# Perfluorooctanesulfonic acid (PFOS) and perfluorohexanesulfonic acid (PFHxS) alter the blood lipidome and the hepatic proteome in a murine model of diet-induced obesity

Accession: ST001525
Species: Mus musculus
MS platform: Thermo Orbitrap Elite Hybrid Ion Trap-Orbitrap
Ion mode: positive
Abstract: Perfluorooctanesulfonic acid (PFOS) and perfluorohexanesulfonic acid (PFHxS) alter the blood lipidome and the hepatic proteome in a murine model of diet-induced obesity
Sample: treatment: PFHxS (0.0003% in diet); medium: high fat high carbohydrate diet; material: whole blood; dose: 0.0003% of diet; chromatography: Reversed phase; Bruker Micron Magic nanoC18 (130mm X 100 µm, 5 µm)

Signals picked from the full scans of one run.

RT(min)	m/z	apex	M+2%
23.04	741.388	1.1e4	9
23.04	360.207	6.8e3	-
23.04	587.327	5.8e3	-
23.04	543.301	5.3e3	-
23.04	371.197	5.0e3	-
23.04	368.720	4.8e3	-
23.04	609.309	4.2e3	-
23.04	565.283	4.0e3	-
23.04	647.158	3.7e3	-
23.04	379.180	3.2e3	-
23.04	499.275	2.6e3	-
23.04	625.176	2.4e3	-
23.04	917.798	1.4e3	-
23.04	377.233	1.2e3	-
23.04	560.327	1.1e3	-
23.04	455.249	7.7e2	-
23.04	464.150	7.3e2	-
23.04	447.347	6.8e2	-
23.08	476.769	1.4e3	-
23.08	872.818	1.1e3	-
23.08	913.521	9.8e2	-
23.08	866.801	8.8e2	-
23.08	690.159	6.4e2	-
23.10	465.778	4.1e3	-
23.10	468.256	2.8e3	-
23.10	781.443	1.2e3	-
23.10	569.314	1.1e3	-
23.12	457.264	7.1e3	-
23.12	692.406	5.4e3	-
23.12	675.379	3.2e3	-
23.12	930.548	8.4e2	-
23.12	351.200	7.0e2	-
23.15	696.437	1.3e4	7
23.15	679.411	6.5e3	10
23.15	701.393	3.5e3	-
23.15	479.246	1.8e3	-
23.15	503.306	1.4e3	-
23.15	459.280	1.1e3	-
23.15	591.358	9.3e2	-
23.15	474.291	8.8e2	-
23.15	556.810	8.5e2	-
23.15	395.062	7.6e2	-
23.15	359.183	7.4e2	-
23.15	520.333	7.1e2	-
23.17	476.238	1.5e3	-
23.17	547.332	1.4e3	-
23.17	379.916	1.4e3	-
23.20	471.096	7.3e2	-
23.23	515.891	2.8e3	-
23.23	424.897	1.3e3	-
23.23	1002.776	7.1e2	-
23.23	438.842	6.4e2	-
23.26	452.881	2.2e3	-
23.26	594.852	1.2e3	-
23.26	566.828	7.1e2	-
23.28	566.427	1.8e3	-
23.32	655.884	6.7e2	-
23.34	412.746	1.7e3	-
23.34	495.197	1.1e3	-
23.34	473.215	9.4e2	-
23.34	527.769	8.0e2	-
23.34	597.152	7.7e2	-
23.40	401.724	1.7e3	-
23.40	399.246	1.1e3	-
23.44	780.458	1.6e4	10
23.44	487.791	6.6e3	-
23.44	390.733	5.9e3	-
23.44	631.353	4.9e3	-
23.44	393.211	4.7e3	-
23.44	785.414	4.7e3	-
23.44	490.269	4.0e3	-
23.44	609.309	3.1e3	-
23.44	653.335	2.7e3	-
23.44	401.193	2.6e3	-
23.44	404.202	2.5e3	-
23.44	604.354	1.7e3	-
23.44	496.304	1.6e3	-
23.44	536.283	8.1e2	-
23.44	676.383	7.8e2	-
23.48	763.432	7.2e3	10
23.48	382.220	6.4e3	-
23.48	587.327	4.2e3	-
23.48	543.301	2.7e3	-
23.48	498.782	2.1e3	-
23.48	974.575	6.6e2	-
23.52	479.278	1.1e4	-
23.52	498.251	2.3e3	-
23.52	737.417	7.5e2	-
23.54	633.142	4.7e3	-
23.54	501.259	2.7e3	-
23.54	611.161	1.4e3	-
23.54	496.806	9.7e2	-
23.54	613.341	8.7e2	-
23.56	723.437	2.2e3	-
23.56	370.736	8.5e2	-
23.56	466.140	6.5e2	-
23.60	740.464	5.0e3	-
23.60	736.432	2.6e3	-
23.60	600.869	1.6e3	-
23.60	362.222	1.5e3	-
23.60	745.419	1.5e3	-
23.60	547.333	1.2e3	-
23.60	555.173	7.1e2	-
23.64	472.114	1.0e3	-
23.64	591.358	9.4e2	-
23.64	601.356	7.3e2	-
23.66	538.760	8.1e2	-
23.71	442.301	6.9e2	-
23.75	870.499	7.3e2	-
23.77	825.469	1.5e3	-
23.77	560.773	1.3e3	-
23.77	541.269	9.4e2	-
23.77	737.417	6.8e2	-
23.81	501.291	1.8e4	-
23.81	509.804	1.3e4	-
23.81	549.782	1.4e3	-
23.81	1001.574	9.0e2	-
23.84	523.273	4.3e3	-
23.84	520.795	3.8e3	-
23.84	518.317	3.3e3	-
23.84	653.335	2.2e3	-
23.84	421.260	2.1e3	-
23.84	558.296	1.2e3	-
23.84	628.383	7.3e2	-
23.84	413.058	7.1e2	-
23.84	1018.601	6.5e2	-
23.87	412.746	7.2e3	-
23.87	824.485	6.0e3	14
23.87	512.282	5.9e3	-
23.87	631.353	3.8e3	-
23.87	423.206	3.0e3	-
23.87	426.215	2.9e3	-
23.87	520.264	2.9e3	-
23.87	807.458	2.6e3	-
23.87	423.737	2.3e3	-
23.87	697.361	1.8e3	-
23.87	648.380	1.7e3	-
23.87	829.440	1.4e3	-
23.87	741.388	1.3e3	-
23.87	588.331	9.5e2	-
23.87	600.836	8.9e2	-
23.87	541.771	6.9e2	-
23.89	404.233	8.2e3	-
23.89	415.224	3.8e3	-
23.89	675.379	2.9e3	-
23.89	513.285	1.2e3	-
23.89	523.114	6.8e2	-
23.92	518.819	1.4e3	-
23.92	821.820	7.0e2	-
23.94	428.891	1.0e4	-
23.94	434.882	6.9e3	-
23.94	452.870	6.9e3	-
23.94	454.867	5.4e3	-
23.94	450.873	2.9e3	-
23.94	456.864	1.9e3	-
23.94	521.296	1.8e3	-
23.94	436.879	1.5e3	-
23.94	703.808	7.8e2	-
23.94	403.209	7.5e2	-
23.98	392.749	1.9e3	-
23.98	384.235	1.6e3	-
23.98	767.464	1.3e3	-
23.98	569.314	7.8e2	-
24.02	784.490	2.8e3	-
24.02	780.459	1.9e3	-
24.02	382.220	8.8e2	-
24.02	591.359	8.8e2	-
24.02	635.385	7.8e2	-
24.07	785.414	6.9e2	-
24.07	574.775	6.4e2	-
24.12	534.295	1.1e4	-
24.12	545.286	5.8e3	-
24.12	540.330	5.6e3	-
24.12	542.277	5.1e3	-
24.12	580.309	1.5e3	-
24.12	891.477	7.0e2	-
24.12	826.472	6.8e2	-
24.12	886.522	6.4e2	-
24.14	542.808	5.5e3	-
24.14	571.795	2.1e3	-
24.14	563.282	1.8e3	-
24.14	582.786	1.8e3	-
24.14	456.772	1.6e3	-
24.14	550.263	8.7e2	-
24.14	847.451	7.4e2	-
24.18	1045.600	7.4e2	-
24.20	532.820	3.8e3	-
24.20	540.832	2.7e3	-
24.20	543.811	1.2e3	-
24.23	382.015	1.3e3	-
24.23	572.297	1.2e3	-
24.23	543.301	1.0e3	-
24.26	434.759	8.7e3	-
24.26	426.246	8.2e3	-
24.26	437.237	3.6e3	-
24.26	445.750	2.8e3	-
24.26	719.406	2.4e3	-
24.26	868.511	2.0e3	-
24.26	360.033	1.4e3	-
24.26	445.721	6.5e2	-
